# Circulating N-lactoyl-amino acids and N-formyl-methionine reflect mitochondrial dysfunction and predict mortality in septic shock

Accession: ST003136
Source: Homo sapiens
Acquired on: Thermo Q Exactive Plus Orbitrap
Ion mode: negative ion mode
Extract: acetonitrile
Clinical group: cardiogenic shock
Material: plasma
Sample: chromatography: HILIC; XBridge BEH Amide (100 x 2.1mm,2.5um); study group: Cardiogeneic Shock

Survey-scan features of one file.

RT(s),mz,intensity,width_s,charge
87,215.838,1.8e7,6,-
87,199.170,9.8e6,6,-
87,217.836,8.4e6,3,-
87,114.936,7.9e6,6,-
87,224.062,5.8e6,5,2
87,197.155,2.7e6,7,1
87,129.056,2.1e6,7,-
87,112.986,1.3e6,6,-
88,317.059,6.4e7,6,1
88,231.022,6.0e7,6,1
88,93.035,6.4e6,3,1
88,195.139,1.6e6,6,1
88,635.125,1.5e6,6,1
88,209.082,1.3e6,7,1
88,224.803,1.0e6,5,-
88,243.077,9.8e5,5,-
90,223.098,2.1e7,9,1
90,115.040,6.2e6,7,1
90,421.223,3.3e6,6,1
90,864.576,2.4e6,6,1
90,868.607,1.7e6,6,1
90,196.046,1.6e6,6,1
90,866.591,1.5e6,6,1
91,137.024,1.4e8,8,1
91,293.176,8.3e6,6,1
91,840.576,4.5e6,7,1
91,193.123,1.7e6,8,1
91,183.139,1.2e6,7,1
92,844.607,1.4e6,7,1
92,157.087,1.2e6,7,1
92,790.537,1.0e6,6,1
92,746.514,1.0e6,5,1
93,816.577,6.9e6,7,1
93,818.591,4.5e6,7,1
93,762.508,3.1e6,5,1
93,766.539,2.7e6,5,1
93,738.508,1.7e6,5,1
93,764.523,1.5e6,5,1
93,283.109,1.4e6,8,-
93,155.071,1.1e6,8,-
